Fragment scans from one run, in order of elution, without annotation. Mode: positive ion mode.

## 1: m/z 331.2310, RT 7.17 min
| m/z | rel. int. |
|---|---|
| 158.1019 | 23 |
| 171.1098 | 18 |
| 198.9193 | 8 |
| 258.1315 | 7 |
| 286.1544 | 9 |
| 300.1710 | 19 |
| 301.1761 | 100 |
| 302.1801 | 24 |
| 315.1899 | 22 |
| 316.1968 | 27 |

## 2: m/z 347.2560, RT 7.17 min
| m/z | rel. int. |
|---|---|
| 118.0692 | 7 |
| 132.0852 | 24 |
| 144.0853 | 13 |
| 145.0912 | 6 |
| 158.1006 | 12 |
| 159.1081 | 8 |
| 174.1331 | 100 |
| 175.1364 | 8 |
| 317.2101 | 6 |
| 347.2551 | 7 |

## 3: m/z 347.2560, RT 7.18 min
| m/z | rel. int. |
|---|---|
| 118.0701 | 5 |
| 132.0847 | 24 |
| 144.0854 | 10 |
| 145.0921 | 7 |
| 158.1012 | 10 |
| 159.1075 | 13 |
| 174.1328 | 100 |
| 175.1359 | 13 |
| 317.2093 | 5 |
| 347.2554 | 6 |

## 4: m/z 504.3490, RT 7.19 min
| m/z | rel. int. |
|---|---|
| 132.0850 | 13 |
| 144.0861 | 3 |
| 158.1041 | 5 |
| 159.1067 | 6 |
| 174.1329 | 100 |
| 175.1375 | 13 |
| 207.8484 | 5 |
| 343.1816 | 3 |

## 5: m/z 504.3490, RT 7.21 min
| m/z | rel. int. |
|---|---|
| 132.0862 | 18 |
| 144.0722 | 5 |
| 144.0854 | 6 |
| 145.0946 | 4 |
| 159.1100 | 4 |
| 174.1325 | 100 |
| 175.1358 | 13 |
| 331.2320 | 3 |
| 407.7928 | 3 |

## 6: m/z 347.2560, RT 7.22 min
| m/z | rel. int. |
|---|---|
| 118.0698 | 8 |
| 132.0848 | 31 |
| 144.0864 | 9 |
| 145.0910 | 5 |
| 158.1004 | 11 |
| 159.1080 | 13 |
| 174.1334 | 100 |
| 175.1368 | 7 |
| 317.2079 | 8 |
| 347.2546 | 10 |

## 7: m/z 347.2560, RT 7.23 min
| m/z | rel. int. |
|---|---|
| 117.0591 | 4 |
| 132.0845 | 29 |
| 144.0841 | 11 |
| 145.0913 | 9 |
| 158.1029 | 12 |
| 159.1073 | 8 |
| 174.1327 | 100 |
| 175.1362 | 12 |
| 317.2094 | 6 |
| 347.2560 | 7 |

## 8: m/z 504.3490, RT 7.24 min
| m/z | rel. int. |
|---|---|
| 118.0693 | 6 |
| 130.0706 | 6 |
| 132.0842 | 20 |
| 133.1112 | 5 |
| 159.1087 | 11 |
| 174.1335 | 100 |
| 175.1360 | 17 |
| 403.7781 | 5 |
| 407.7952 | 4 |
| 408.9167 | 4 |

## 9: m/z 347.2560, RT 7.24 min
| m/z | rel. int. |
|---|---|
| 117.0583 | 7 |
| 118.0658 | 11 |
| 132.0852 | 32 |
| 134.0992 | 7 |
| 144.0843 | 15 |
| 145.0914 | 8 |
| 158.1019 | 12 |
| 159.1090 | 11 |
| 174.1332 | 100 |
| 317.2101 | 6 |

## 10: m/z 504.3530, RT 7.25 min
| m/z | rel. int. |
|---|---|
| 132.0828 | 13 |
| 159.1039 | 4 |
| 174.1336 | 100 |
| 175.1410 | 12 |

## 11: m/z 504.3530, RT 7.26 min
| m/z | rel. int. |
|---|---|
| 95.0923 | 3 |
| 117.0610 | 3 |
| 132.0847 | 11 |
| 145.0904 | 4 |
| 159.1065 | 5 |
| 174.1328 | 100 |
| 175.1348 | 19 |
| 331.2259 | 4 |
| 335.2134 | 3 |

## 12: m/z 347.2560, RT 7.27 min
| m/z | rel. int. |
|---|---|
| 118.0699 | 5 |
| 132.0855 | 29 |
| 144.0849 | 7 |
| 145.0922 | 7 |
| 158.1016 | 13 |
| 159.1071 | 7 |
| 174.1330 | 100 |
| 175.1359 | 10 |
| 317.2077 | 6 |
| 347.2552 | 7 |

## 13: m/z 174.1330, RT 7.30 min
| m/z | rel. int. |
|---|---|
| 91.0580 | 31 |
| 117.0618 | 48 |
| 118.0684 | 22 |
| 130.0681 | 52 |
| 132.0854 | 23 |
| 143.0788 | 20 |
| 144.0850 | 100 |
| 145.0901 | 18 |
| 158.1025 | 40 |
| 159.1075 | 18 |

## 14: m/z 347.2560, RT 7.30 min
| m/z | rel. int. |
|---|---|
| 118.0686 | 5 |
| 132.0852 | 27 |
| 144.0841 | 15 |
| 145.0909 | 10 |
| 158.0999 | 12 |
| 159.1105 | 6 |
| 174.1332 | 100 |
| 175.1364 | 12 |
| 317.2105 | 7 |
| 347.2583 | 8 |

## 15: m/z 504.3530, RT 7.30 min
| m/z | rel. int. |
|---|---|
| 132.0849 | 18 |
| 145.0931 | 4 |
| 158.1017 | 4 |
| 174.1333 | 100 |
| 175.1351 | 10 |

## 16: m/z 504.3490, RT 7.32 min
| m/z | rel. int. |
|---|---|
| 130.0661 | 3 |
| 132.0821 | 16 |
| 144.0792 | 6 |
| 145.0940 | 3 |
| 158.0994 | 3 |
| 174.1334 | 100 |
| 175.1361 | 11 |
| 199.0505 | 4 |
| 317.1948 | 3 |

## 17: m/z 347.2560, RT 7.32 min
| m/z | rel. int. |
|---|---|
| 118.0690 | 9 |
| 132.0849 | 22 |
| 144.0863 | 12 |
| 145.0918 | 7 |
| 158.1025 | 8 |
| 159.1085 | 6 |
| 174.1332 | 100 |
| 175.1373 | 9 |
| 317.2057 | 7 |
| 347.2585 | 6 |

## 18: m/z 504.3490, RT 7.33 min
| m/z | rel. int. |
|---|---|
| 118.0703 | 4 |
| 132.0850 | 19 |
| 144.0869 | 6 |
| 145.0844 | 5 |
| 145.0959 | 6 |
| 158.1037 | 3 |
| 174.1324 | 100 |
| 174.1847 | 3 |
| 175.1368 | 15 |
| 407.7822 | 5 |

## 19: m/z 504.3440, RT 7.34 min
| m/z | rel. int. |
|---|---|
| 132.0853 | 18 |
| 144.0861 | 5 |
| 174.1317 | 100 |
| 175.1377 | 15 |
| 262.9047 | 5 |
| 266.0982 | 4 |
| 271.1062 | 5 |
| 334.2428 | 4 |
| 358.8382 | 6 |
| 489.9177 | 7 |

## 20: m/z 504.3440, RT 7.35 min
| m/z | rel. int. |
|---|---|
| 117.0667 | 5 |
| 132.0844 | 17 |
| 145.0818 | 4 |
| 159.1059 | 7 |
| 162.0986 | 6 |
| 174.1323 | 100 |
| 175.1337 | 16 |
| 198.1434 | 5 |
| 407.8139 | 7 |
| 463.3111 | 6 |

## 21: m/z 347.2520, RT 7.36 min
| m/z | rel. int. |
|---|---|
| 118.0703 | 9 |
| 132.0856 | 26 |
| 144.0852 | 8 |
| 145.0928 | 4 |
| 158.1018 | 10 |
| 159.1101 | 5 |
| 174.1338 | 100 |
| 175.1358 | 9 |
| 317.2039 | 7 |
| 331.2253 | 5 |

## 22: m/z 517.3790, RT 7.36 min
| m/z | rel. int. |
|---|---|
| 132.0844 | 8 |
| 174.1326 | 64 |
| 175.1366 | 2 |
| 517.3815 | 100 |

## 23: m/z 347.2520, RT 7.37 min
| m/z | rel. int. |
|---|---|
| 118.0711 | 6 |
| 132.0843 | 27 |
| 144.0847 | 10 |
| 145.0934 | 8 |
| 158.1036 | 11 |
| 159.1077 | 11 |
| 174.1325 | 100 |
| 175.1356 | 21 |
| 317.2085 | 11 |
| 347.2563 | 10 |

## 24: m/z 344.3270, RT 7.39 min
| m/z | rel. int. |
|---|---|
| 70.0701 | 12 |
| 88.0805 | 58 |
| 106.0901 | 100 |
| 118.0692 | 15 |
| 132.0851 | 27 |
| 158.1010 | 14 |
| 169.0898 | 11 |
| 174.1325 | 93 |
| 283.2733 | 11 |
| 317.2035 | 10 |

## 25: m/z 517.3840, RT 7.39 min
| m/z | rel. int. |
|---|---|
| 132.0849 | 1 |
| 157.1098 | 1 |
| 158.1063 | 1 |
| 174.1330 | 15 |
| 175.1401 | 1 |
| 213.0516 | 1 |
| 223.1626 | 1 |
| 517.3812 | 100 |

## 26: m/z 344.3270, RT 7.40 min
| m/z | rel. int. |
|---|---|
| 88.0795 | 91 |
| 106.0906 | 100 |
| 118.0661 | 10 |
| 132.0881 | 32 |
| 144.0846 | 10 |
| 145.0937 | 15 |
| 159.1111 | 23 |
| 174.1305 | 81 |
| 175.1332 | 10 |
| 217.9382 | 16 |

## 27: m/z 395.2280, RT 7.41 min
| m/z | rel. int. |
|---|---|
| 107.0921 | 13 |
| 109.1115 | 7 |
| 117.0763 | 39 |
| 118.0647 | 12 |
| 118.0732 | 7 |
| 121.0720 | 7 |
| 149.1339 | 7 |
| 191.1046 | 8 |
| 333.2973 | 11 |
| 395.2271 | 100 |

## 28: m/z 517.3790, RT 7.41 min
| m/z | rel. int. |
|---|---|
| 118.0716 | 1 |
| 132.0847 | 3 |
| 134.0926 | 1 |
| 158.0975 | 1 |
| 174.1315 | 16 |
| 291.8000 | 1 |
| 452.0254 | 1 |
| 498.7990 | 1 |
| 517.3821 | 100 |

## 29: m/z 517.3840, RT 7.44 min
| m/z | rel. int. |
|---|---|
| 84.0526 | 3 |
| 145.0865 | 3 |
| 146.1055 | 4 |
| 158.1082 | 3 |
| 174.1300 | 24 |
| 175.1359 | 3 |
| 448.2711 | 4 |
| 504.3601 | 3 |
| 514.9597 | 3 |
| 517.3836 | 100 |

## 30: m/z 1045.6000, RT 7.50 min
| m/z | rel. int. |
|---|---|
| 155.0628 | 1 |
| 199.0974 | 1 |
| 287.1561 | 1 |
| 419.2251 | 1 |
| 479.2569 | 1 |
| 595.3569 | 1 |
| 596.3463 | 1 |
| 611.3420 | 1 |
| 1025.6213 | 1 |
| 1045.6063 | 100 |

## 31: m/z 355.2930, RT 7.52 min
| m/z | rel. int. |
|---|---|
| 117.0805 | 20 |
| 119.0868 | 21 |
| 121.0704 | 38 |
| 137.1015 | 31 |
| 149.1366 | 16 |
| 161.1033 | 18 |
| 175.0812 | 18 |
| 177.1309 | 33 |
| 191.1126 | 100 |
| 278.8618 | 17 |

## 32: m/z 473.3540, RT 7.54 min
| m/z | rel. int. |
|---|---|
| 94.0768 | 3 |
| 119.0905 | 5 |
| 139.0824 | 3 |
| 144.0871 | 3 |
| 273.0709 | 5 |
| 320.2884 | 3 |
| 349.7359 | 3 |
| 350.9377 | 3 |
| 428.3921 | 3 |
| 473.3491 | 100 |

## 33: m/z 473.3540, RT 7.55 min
| m/z | rel. int. |
|---|---|
| 88.0231 | 4 |
| 107.0937 | 6 |
| 109.1089 | 5 |
| 221.0653 | 10 |
| 274.9535 | 7 |
| 331.8395 | 5 |
| 373.8324 | 6 |
| 386.2076 | 10 |
| 401.8648 | 15 |
| 473.3544 | 100 |

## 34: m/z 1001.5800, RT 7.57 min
| m/z | rel. int. |
|---|---|
| 170.1032 | 1 |
| 243.1236 | 1 |
| 331.1824 | 1 |
| 375.2017 | 1 |
| 419.2275 | 1 |
| 551.3176 | 1 |
| 552.3098 | 1 |
| 567.3068 | 1 |
| 567.4875 | 1 |
| 1001.5773 | 100 |

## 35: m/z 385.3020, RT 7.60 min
| m/z | rel. int. |
|---|---|
| 93.0734 | 5 |
| 131.0793 | 6 |
| 143.9884 | 3 |
| 170.0999 | 4 |
| 204.1397 | 5 |
| 214.1611 | 10 |
| 265.8593 | 4 |
| 287.8587 | 10 |
| 324.2437 | 5 |
| 385.2998 | 100 |

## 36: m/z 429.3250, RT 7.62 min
| m/z | rel. int. |
|---|---|
| 206.1180 | 8 |
| 225.0620 | 6 |
| 234.2206 | 5 |
| 278.0590 | 5 |
| 312.3109 | 5 |
| 347.8145 | 6 |
| 348.8189 | 17 |
| 388.0906 | 13 |
| 390.0950 | 5 |
| 429.3308 | 100 |

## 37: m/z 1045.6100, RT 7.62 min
| m/z | rel. int. |
|---|---|
| 170.0965 | 2 |
| 184.1094 | 1 |
| 339.1663 | 1 |
| 463.2633 | 1 |
| 507.2791 | 2 |
| 523.2907 | 2 |
| 531.3984 | 1 |
| 595.3383 | 2 |
| 915.4874 | 1 |
| 1045.6057 | 100 |

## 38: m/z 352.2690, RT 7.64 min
| m/z | rel. int. |
|---|---|
| 95.0887 | 30 |
| 121.1041 | 17 |
| 123.0866 | 13 |
| 137.1381 | 14 |
| 264.1739 | 13 |
| 279.2048 | 31 |
| 280.2139 | 14 |
| 294.2273 | 35 |
| 322.2261 | 13 |
| 352.2719 | 100 |

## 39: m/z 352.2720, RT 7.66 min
| m/z | rel. int. |
|---|---|
| 95.0890 | 40 |
| 105.0729 | 9 |
| 121.1047 | 19 |
| 123.0856 | 15 |
| 137.1376 | 9 |
| 236.1496 | 9 |
| 279.2037 | 26 |
| 294.2278 | 23 |
| 336.2377 | 15 |
| 352.2693 | 100 |

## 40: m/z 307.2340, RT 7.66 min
| m/z | rel. int. |
|---|---|
| 95.0887 | 14 |
| 105.0749 | 19 |
| 109.0691 | 100 |
| 110.0763 | 10 |
| 121.0697 | 12 |
| 145.1053 | 11 |
| 209.8793 | 60 |
| 210.8819 | 13 |
| 227.8886 | 19 |
| 258.9795 | 10 |

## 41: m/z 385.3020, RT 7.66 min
| m/z | rel. int. |
|---|---|
| 86.1055 | 10 |
| 125.0042 | 4 |
| 199.1365 | 18 |
| 201.0903 | 5 |
| 214.1648 | 6 |
| 235.1960 | 4 |
| 236.2457 | 5 |
| 287.8619 | 11 |
| 371.1943 | 6 |
| 385.3025 | 100 |

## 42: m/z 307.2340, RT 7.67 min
| m/z | rel. int. |
|---|---|
| 79.0573 | 21 |
| 93.0742 | 21 |
| 109.0697 | 100 |
| 135.0478 | 21 |
| 161.1045 | 25 |
| 209.8810 | 81 |
| 210.8827 | 11 |
| 227.8914 | 27 |
| 238.0234 | 27 |
| 258.9786 | 12 |

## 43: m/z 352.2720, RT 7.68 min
| m/z | rel. int. |
|---|---|
| 95.0890 | 31 |
| 121.1048 | 23 |
| 123.0823 | 17 |
| 137.1390 | 10 |
| 174.1309 | 10 |
| 279.2062 | 22 |
| 294.2297 | 23 |
| 295.2366 | 9 |
| 336.2495 | 12 |
| 352.2730 | 100 |

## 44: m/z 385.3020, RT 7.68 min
| m/z | rel. int. |
|---|---|
| 93.0670 | 9 |
| 109.1019 | 12 |
| 214.1622 | 7 |
| 236.2450 | 8 |
| 273.6969 | 9 |
| 287.8607 | 20 |
| 294.1461 | 22 |
| 324.9611 | 12 |
| 345.1305 | 11 |
| 385.2976 | 100 |

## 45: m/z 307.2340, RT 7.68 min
| m/z | rel. int. |
|---|---|
| 93.0721 | 7 |
| 109.0682 | 53 |
| 161.0991 | 18 |
| 168.0892 | 6 |
| 209.8796 | 100 |
| 210.8810 | 11 |
| 227.8882 | 23 |
| 228.0486 | 6 |
| 238.0242 | 17 |
| 258.9812 | 13 |

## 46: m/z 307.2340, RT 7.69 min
| m/z | rel. int. |
|---|---|
| 91.0587 | 11 |
| 95.0525 | 9 |
| 109.0685 | 41 |
| 110.0739 | 10 |
| 135.0461 | 10 |
| 161.1004 | 16 |
| 192.8685 | 9 |
| 209.8784 | 100 |
| 210.8841 | 19 |
| 227.8883 | 15 |

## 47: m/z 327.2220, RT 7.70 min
| m/z | rel. int. |
|---|---|
| 81.0743 | 8 |
| 88.0296 | 8 |
| 192.8753 | 12 |
| 209.8801 | 100 |
| 227.8893 | 22 |
| 228.8837 | 8 |
| 245.8977 | 9 |
| 263.0387 | 25 |
| 270.1696 | 8 |
| 327.2216 | 7 |

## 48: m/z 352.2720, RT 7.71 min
| m/z | rel. int. |
|---|---|
| 95.0904 | 58 |
| 121.1045 | 17 |
| 123.0839 | 17 |
| 137.1391 | 14 |
| 195.1302 | 16 |
| 279.2000 | 63 |
| 294.2299 | 32 |
| 295.2310 | 16 |
| 322.2272 | 17 |
| 352.2724 | 100 |

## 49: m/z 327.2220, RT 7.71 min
| m/z | rel. int. |
|---|---|
| 192.8754 | 17 |
| 207.8790 | 15 |
| 209.8772 | 100 |
| 210.8758 | 33 |
| 211.8842 | 10 |
| 216.9454 | 12 |
| 227.8874 | 46 |
| 228.0436 | 7 |
| 245.9083 | 28 |
| 312.2985 | 8 |

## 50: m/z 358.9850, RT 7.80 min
| m/z | rel. int. |
|---|---|
| 59.9933 | 8 |
| 88.0248 | 76 |
| 89.0278 | 4 |
| 90.0188 | 9 |
| 116.0563 | 100 |
| 117.0586 | 11 |
| 118.0491 | 5 |
| 148.0286 | 4 |
| 211.9631 | 4 |
| 251.9118 | 4 |

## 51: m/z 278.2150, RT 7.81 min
| m/z | rel. int. |
|---|---|
| 95.0923 | 11 |
| 132.9055 | 54 |
| 132.9142 | 13 |
| 133.9160 | 100 |
| 149.9076 | 34 |
| 150.9156 | 15 |
| 165.9823 | 8 |
| 171.0449 | 11 |
| 198.9335 | 11 |
| 212.0906 | 12 |

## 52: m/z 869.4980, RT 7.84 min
| m/z | rel. int. |
|---|---|
| 155.0700 | 1 |
| 184.1079 | 1 |
| 200.1047 | 2 |
| 214.1237 | 3 |
| 215.0911 | 2 |
| 227.1282 | 2 |
| 331.1773 | 2 |
| 419.2367 | 3 |
| 765.3970 | 2 |
| 869.4979 | 100 |

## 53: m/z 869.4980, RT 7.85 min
| m/z | rel. int. |
|---|---|
| 155.0699 | 2 |
| 200.1041 | 3 |
| 214.1241 | 2 |
| 243.1222 | 4 |
| 244.1251 | 2 |
| 271.1628 | 2 |
| 287.1542 | 3 |
| 419.2339 | 3 |
| 435.2252 | 2 |
| 869.4960 | 100 |

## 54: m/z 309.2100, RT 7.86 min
| m/z | rel. int. |
|---|---|
| 77.0409 | 10 |
| 135.0505 | 36 |
| 146.0768 | 8 |
| 161.1026 | 28 |
| 177.0549 | 11 |
| 192.8714 | 14 |
| 209.8780 | 100 |
| 210.8789 | 23 |
| 211.8776 | 9 |
| 227.8907 | 27 |

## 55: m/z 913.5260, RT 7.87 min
| m/z | rel. int. |
|---|---|
| 185.9505 | 1 |
| 227.1307 | 1 |
| 243.1293 | 2 |
| 287.1424 | 1 |
| 287.1562 | 5 |
| 315.1696 | 1 |
| 375.2074 | 2 |
| 391.2027 | 1 |
| 463.2597 | 4 |
| 913.5211 | 100 |

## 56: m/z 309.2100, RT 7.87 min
| m/z | rel. int. |
|---|---|
| 77.0410 | 11 |
| 105.0720 | 6 |
| 118.0824 | 12 |
| 135.0486 | 38 |
| 146.0771 | 10 |
| 161.1021 | 25 |
| 209.8778 | 100 |
| 210.8811 | 13 |
| 211.8785 | 10 |
| 227.8895 | 19 |

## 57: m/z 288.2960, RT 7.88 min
| m/z | rel. int. |
|---|---|
| 65.0402 | 7 |
| 70.0708 | 11 |
| 88.0787 | 18 |
| 91.0578 | 100 |
| 102.0852 | 11 |
| 112.0806 | 6 |
| 117.0576 | 9 |
| 156.9625 | 13 |
| 259.2344 | 7 |
| 276.1493 | 10 |

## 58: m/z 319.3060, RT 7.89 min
| m/z | rel. int. |
|---|---|
| 79.0596 | 8 |
| 81.0733 | 14 |
| 97.0685 | 9 |
| 132.9007 | 19 |
| 147.1191 | 14 |
| 149.9099 | 100 |
| 167.9244 | 37 |
| 169.8748 | 8 |
| 180.9243 | 12 |
| 190.9363 | 17 |

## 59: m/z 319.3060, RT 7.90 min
| m/z | rel. int. |
|---|---|
| 81.0722 | 23 |
| 95.0880 | 35 |
| 105.0759 | 12 |
| 132.9102 | 50 |
| 149.9105 | 100 |
| 150.9147 | 26 |
| 151.9276 | 14 |
| 167.9188 | 75 |
| 190.9341 | 12 |
| 208.9559 | 12 |

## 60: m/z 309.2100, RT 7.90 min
| m/z | rel. int. |
|---|---|
| 118.0844 | 6 |
| 135.0483 | 29 |
| 146.0764 | 10 |
| 161.1024 | 24 |
| 209.8780 | 100 |
| 210.8825 | 24 |
| 227.8927 | 31 |
| 228.8900 | 6 |
| 245.8983 | 7 |
| 250.9047 | 10 |

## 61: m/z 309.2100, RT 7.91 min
| m/z | rel. int. |
|---|---|
| 79.0622 | 9 |
| 105.0742 | 10 |
| 135.0490 | 54 |
| 146.0764 | 10 |
| 161.0991 | 32 |
| 162.1050 | 11 |
| 192.8772 | 9 |
| 209.8801 | 100 |
| 210.8852 | 20 |
| 227.8885 | 21 |

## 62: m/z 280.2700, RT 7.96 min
| m/z | rel. int. |
|---|---|
| 77.0424 | 21 |
| 79.0582 | 37 |
| 81.0730 | 99 |
| 91.0566 | 37 |
| 93.0730 | 27 |
| 95.0888 | 100 |
| 105.0760 | 20 |
| 107.0884 | 26 |
| 109.1057 | 42 |
| 119.0925 | 19 |

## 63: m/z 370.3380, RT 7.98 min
| m/z | rel. int. |
|---|---|
| 70.0698 | 13 |
| 81.0722 | 4 |
| 83.0878 | 14 |
| 88.0795 | 83 |
| 91.0595 | 5 |
| 93.0769 | 5 |
| 106.0904 | 100 |
| 121.1056 | 4 |
| 309.2874 | 6 |
| 352.3261 | 4 |

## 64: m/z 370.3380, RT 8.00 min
| m/z | rel. int. |
|---|---|
| 67.0588 | 5 |
| 70.0684 | 15 |
| 81.0707 | 6 |
| 88.0784 | 88 |
| 95.0919 | 7 |
| 106.0886 | 100 |
| 107.0921 | 5 |
| 151.1072 | 11 |
| 309.2812 | 6 |
| 352.3308 | 6 |

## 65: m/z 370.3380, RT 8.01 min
| m/z | rel. int. |
|---|---|
| 70.0683 | 18 |
| 79.0595 | 6 |
| 81.0722 | 10 |
| 84.9639 | 6 |
| 88.0796 | 79 |
| 93.0717 | 6 |
| 93.0790 | 7 |
| 95.0919 | 6 |
| 106.0901 | 100 |
| 309.2862 | 12 |

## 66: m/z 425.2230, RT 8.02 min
| m/z | rel. int. |
|---|---|
| 113.0184 | 10 |
| 154.0830 | 14 |
| 173.0873 | 12 |
| 198.9301 | 12 |
| 207.0632 | 56 |
| 281.1406 | 63 |
| 309.1453 | 14 |
| 327.1447 | 10 |
| 365.1984 | 100 |
| 425.2231 | 36 |

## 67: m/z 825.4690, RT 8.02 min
| m/z | rel. int. |
|---|---|
| 155.0752 | 2 |
| 199.0995 | 3 |
| 214.1243 | 2 |
| 271.1560 | 3 |
| 281.1437 | 3 |
| 365.2007 | 7 |
| 375.2065 | 3 |
| 425.2249 | 52 |
| 426.2280 | 4 |
| 825.4698 | 100 |

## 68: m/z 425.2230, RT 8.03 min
| m/z | rel. int. |
|---|---|
| 139.0017 | 11 |
| 139.0142 | 12 |
| 157.0201 | 10 |
| 161.0986 | 11 |
| 207.0698 | 47 |
| 281.1445 | 39 |
| 302.9349 | 10 |
| 327.1521 | 12 |
| 365.2042 | 100 |
| 425.2221 | 75 |

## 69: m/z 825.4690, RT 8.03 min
| m/z | rel. int. |
|---|---|
| 199.0984 | 5 |
| 281.1440 | 6 |
| 287.1567 | 5 |
| 365.2011 | 24 |
| 366.2031 | 3 |
| 375.2043 | 3 |
| 425.2242 | 81 |
| 426.2236 | 4 |
| 825.4693 | 100 |

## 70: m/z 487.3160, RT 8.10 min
| m/z | rel. int. |
|---|---|
| 91.0569 | 15 |
| 94.0416 | 100 |
| 109.0293 | 69 |
| 110.0372 | 17 |
| 116.0575 | 15 |
| 179.0681 | 16 |
| 181.0846 | 16 |
| 182.0904 | 16 |
| 307.2315 | 11 |
| 411.3090 | 12 |

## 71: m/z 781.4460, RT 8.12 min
| m/z | rel. int. |
|---|---|
| 111.0431 | 6 |
| 140.0803 | 3 |
| 155.0700 | 6 |
| 156.0803 | 3 |
| 200.1089 | 3 |
| 243.1155 | 3 |
| 271.1600 | 3 |
| 331.1799 | 6 |
| 371.0738 | 3 |
| 781.4412 | 100 |

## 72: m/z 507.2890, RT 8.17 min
| m/z | rel. int. |
|---|---|
| 149.0303 | 8 |
| 170.0834 | 5 |
| 174.1525 | 5 |
| 181.0772 | 5 |
| 240.1456 | 5 |
| 298.1523 | 5 |
| 389.7970 | 6 |
| 410.2545 | 7 |
| 456.1004 | 6 |
| 507.2872 | 100 |

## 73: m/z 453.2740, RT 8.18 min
| m/z | rel. int. |
|---|---|
| 77.0421 | 9 |
| 81.0693 | 8 |
| 93.0747 | 4 |
| 99.0859 | 3 |
| 132.0603 | 7 |
| 158.1143 | 5 |
| 216.0979 | 3 |
| 228.2771 | 8 |
| 396.8398 | 3 |
| 453.2689 | 100 |

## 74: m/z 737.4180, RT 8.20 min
| m/z | rel. int. |
|---|---|
| 142.0628 | 6 |
| 156.0797 | 7 |
| 186.0919 | 5 |
| 199.1031 | 12 |
| 215.0974 | 4 |
| 236.1560 | 12 |
| 259.1263 | 5 |
| 456.3860 | 7 |
| 474.3857 | 7 |
| 737.4169 | 100 |

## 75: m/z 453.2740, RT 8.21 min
| m/z | rel. int. |
|---|---|
| 88.0257 | 12 |
| 91.0582 | 9 |
| 116.0571 | 24 |
| 145.1107 | 11 |
| 174.1321 | 14 |
| 195.1218 | 16 |
| 227.0707 | 9 |
| 283.2379 | 8 |
| 349.2102 | 22 |
| 453.2747 | 100 |

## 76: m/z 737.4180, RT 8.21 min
| m/z | rel. int. |
|---|---|
| 111.0473 | 7 |
| 141.0634 | 6 |
| 144.1042 | 10 |
| 186.0849 | 6 |
| 199.0994 | 10 |
| 200.1015 | 8 |
| 236.1558 | 15 |
| 271.1600 | 6 |
| 287.1527 | 8 |
| 737.4162 | 100 |

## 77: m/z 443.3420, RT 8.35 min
| m/z | rel. int. |
|---|---|
| 71.0492 | 3 |
| 95.0884 | 2 |
| 144.0870 | 2 |
| 219.1819 | 3 |
| 239.1687 | 3 |
| 283.0338 | 3 |
| 289.0309 | 3 |
| 324.9987 | 4 |
| 365.8161 | 3 |
| 443.3426 | 100 |

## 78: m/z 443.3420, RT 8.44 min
| m/z | rel. int. |
|---|---|
| 105.0774 | 10 |
| 115.9660 | 3 |
| 117.0619 | 3 |
| 126.0717 | 3 |
| 196.1928 | 3 |
| 197.9484 | 3 |
| 198.1016 | 4 |
| 348.8233 | 5 |
| 397.2682 | 5 |
| 443.3451 | 100 |

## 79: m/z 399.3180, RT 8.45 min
| m/z | rel. int. |
|---|---|
| 77.0426 | 5 |
| 86.1061 | 9 |
| 125.0045 | 10 |
| 146.0204 | 19 |
| 179.1212 | 12 |
| 225.9325 | 6 |
| 291.3325 | 9 |
| 303.9451 | 6 |
| 305.8226 | 7 |
| 399.3148 | 100 |

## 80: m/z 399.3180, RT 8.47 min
| m/z | rel. int. |
|---|---|
| 91.0593 | 7 |
| 125.0010 | 6 |
| 131.0918 | 6 |
| 138.0396 | 8 |
| 148.0798 | 6 |
| 184.0790 | 25 |
| 248.0912 | 5 |
| 264.2773 | 29 |
| 339.1971 | 5 |
| 399.3164 | 100 |

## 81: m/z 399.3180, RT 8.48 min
| m/z | rel. int. |
|---|---|
| 82.0708 | 6 |
| 86.1025 | 7 |
| 88.0291 | 6 |
| 147.0748 | 12 |
| 157.0908 | 5 |
| 194.0815 | 6 |
| 264.2745 | 6 |
| 282.8431 | 7 |
| 299.8972 | 7 |
| 399.3167 | 100 |

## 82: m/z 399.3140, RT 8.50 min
| m/z | rel. int. |
|---|---|
| 105.0738 | 37 |
| 107.0925 | 31 |
| 119.0898 | 32 |
| 144.9429 | 32 |
| 166.0642 | 100 |
| 184.0688 | 44 |
| 262.2599 | 35 |
| 264.2769 | 72 |
| 326.1725 | 53 |
| 371.2390 | 61 |

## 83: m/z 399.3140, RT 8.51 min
| m/z | rel. int. |
|---|---|
| 79.0579 | 6 |
| 109.1085 | 6 |
| 149.0272 | 8 |
| 184.0714 | 6 |
| 188.0512 | 8 |
| 194.1527 | 6 |
| 196.0882 | 6 |
| 264.2780 | 16 |
| 283.2936 | 8 |
| 399.3151 | 100 |

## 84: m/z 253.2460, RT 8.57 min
| m/z | rel. int. |
|---|---|
| 78.9888 | 7 |
| 98.0645 | 100 |
| 128.0563 | 10 |
| 128.0703 | 8 |
| 145.0917 | 6 |
| 146.0685 | 29 |
| 171.0949 | 6 |
| 177.0349 | 7 |
| 185.1196 | 7 |
| 211.2276 | 6 |

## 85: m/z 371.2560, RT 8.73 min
| m/z | rel. int. |
|---|---|
| 266.9995 | 6 |
| 325.1822 | 5 |
| 339.1911 | 13 |
| 340.2004 | 14 |
| 341.2073 | 21 |
| 355.2251 | 100 |
| 356.2315 | 46 |
| 357.2341 | 8 |
| 371.2560 | 19 |

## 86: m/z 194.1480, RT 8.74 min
| m/z | rel. int. |
|---|---|
| 115.0582 | 38 |
| 117.0613 | 61 |
| 130.0700 | 90 |
| 131.0773 | 47 |
| 143.0774 | 100 |
| 144.0846 | 65 |
| 156.0863 | 44 |
| 158.1013 | 93 |
| 170.0994 | 43 |
| 184.1166 | 58 |

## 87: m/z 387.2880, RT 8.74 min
| m/z | rel. int. |
|---|---|
| 198.1326 | 43 |
| 199.1396 | 100 |
| 214.1648 | 66 |
| 355.2228 | 75 |
| 356.2312 | 80 |
| 357.2394 | 77 |
| 358.2420 | 22 |
| 371.2559 | 61 |
| 372.2591 | 30 |
| 387.2875 | 28 |

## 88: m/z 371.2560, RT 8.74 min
| m/z | rel. int. |
|---|---|
| 339.1866 | 10 |
| 340.1978 | 20 |
| 341.2071 | 20 |
| 342.2097 | 4 |
| 355.2246 | 100 |
| 356.2305 | 61 |
| 357.2317 | 7 |
| 371.2556 | 19 |

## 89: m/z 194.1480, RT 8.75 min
| m/z | rel. int. |
|---|---|
| 117.0618 | 53 |
| 130.0688 | 88 |
| 131.0762 | 40 |
| 143.0778 | 100 |
| 144.0855 | 52 |
| 156.0848 | 52 |
| 157.0928 | 29 |
| 158.1008 | 80 |
| 170.1020 | 35 |
| 184.1178 | 59 |

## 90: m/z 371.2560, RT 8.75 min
| m/z | rel. int. |
|---|---|
| 339.1954 | 12 |
| 340.1967 | 21 |
| 341.2109 | 17 |
| 342.1949 | 4 |
| 355.2245 | 100 |
| 356.2292 | 52 |
| 357.2345 | 9 |
| 371.2530 | 16 |

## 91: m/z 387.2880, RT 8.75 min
| m/z | rel. int. |
|---|---|
| 198.1327 | 33 |
| 199.1413 | 100 |
| 214.1651 | 42 |
| 341.2104 | 18 |
| 355.2249 | 73 |
| 356.2306 | 66 |
| 357.2383 | 88 |
| 371.2562 | 81 |
| 372.2583 | 26 |
| 387.2847 | 24 |

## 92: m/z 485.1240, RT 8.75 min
| m/z | rel. int. |
|---|---|
| 143.0023 | 64 |
| 143.0944 | 25 |
| 198.0437 | 23 |
| 208.0279 | 39 |
| 256.1507 | 48 |
| 312.2278 | 100 |
| 321.9327 | 25 |
| 347.8098 | 62 |
| 355.1140 | 52 |
| 361.2244 | 27 |

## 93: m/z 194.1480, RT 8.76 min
| m/z | rel. int. |
|---|---|
| 115.0579 | 32 |
| 117.0613 | 47 |
| 130.0697 | 66 |
| 131.0782 | 35 |
| 143.0768 | 100 |
| 144.0842 | 59 |
| 156.0856 | 39 |
| 158.1018 | 75 |
| 170.1002 | 46 |
| 184.1181 | 63 |

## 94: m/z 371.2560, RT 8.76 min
| m/z | rel. int. |
|---|---|
| 157.0952 | 4 |
| 339.1944 | 8 |
| 340.1982 | 16 |
| 341.2079 | 14 |
| 342.2137 | 4 |
| 355.2249 | 100 |
| 356.2318 | 48 |
| 357.2257 | 6 |
| 357.2481 | 3 |
| 371.2556 | 21 |

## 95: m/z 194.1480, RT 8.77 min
| m/z | rel. int. |
|---|---|
| 115.0578 | 32 |
| 117.0613 | 54 |
| 130.0694 | 92 |
| 131.0766 | 41 |
| 143.0782 | 100 |
| 144.0846 | 83 |
| 156.0838 | 50 |
| 158.1004 | 93 |
| 170.1005 | 45 |
| 184.1176 | 78 |

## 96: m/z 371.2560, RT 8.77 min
| m/z | rel. int. |
|---|---|
| 339.1932 | 8 |
| 340.1981 | 19 |
| 341.2094 | 15 |
| 342.2137 | 4 |
| 355.2254 | 100 |
| 356.2306 | 49 |
| 357.2362 | 11 |
| 371.2553 | 17 |

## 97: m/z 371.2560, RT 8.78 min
| m/z | rel. int. |
|---|---|
| 339.1935 | 9 |
| 340.2006 | 10 |
| 341.2070 | 12 |
| 342.2140 | 4 |
| 355.2233 | 100 |
| 356.2289 | 50 |
| 357.2298 | 9 |
| 371.2597 | 19 |

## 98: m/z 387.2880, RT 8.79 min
| m/z | rel. int. |
|---|---|
| 198.1334 | 42 |
| 199.1414 | 100 |
| 214.1656 | 31 |
| 341.2099 | 26 |
| 355.2241 | 74 |
| 356.2300 | 68 |
| 357.2397 | 95 |
| 371.2571 | 63 |
| 372.2621 | 29 |
| 387.2873 | 28 |

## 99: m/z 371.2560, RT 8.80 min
| m/z | rel. int. |
|---|---|
| 339.1940 | 9 |
| 340.2004 | 20 |
| 341.2098 | 14 |
| 342.2126 | 3 |
| 355.2253 | 100 |
| 356.2309 | 54 |
| 357.2333 | 3 |
| 371.2589 | 18 |

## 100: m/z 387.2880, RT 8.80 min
| m/z | rel. int. |
|---|---|
| 198.1336 | 40 |
| 199.1411 | 100 |
| 214.1648 | 42 |
| 342.2149 | 31 |
| 355.2257 | 75 |
| 356.2311 | 76 |
| 357.2412 | 90 |
| 371.2572 | 66 |
| 372.2614 | 32 |
| 387.2899 | 28 |

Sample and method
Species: Rhizoctonia solani
MS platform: Xevo G2 Q-Tof
Preparation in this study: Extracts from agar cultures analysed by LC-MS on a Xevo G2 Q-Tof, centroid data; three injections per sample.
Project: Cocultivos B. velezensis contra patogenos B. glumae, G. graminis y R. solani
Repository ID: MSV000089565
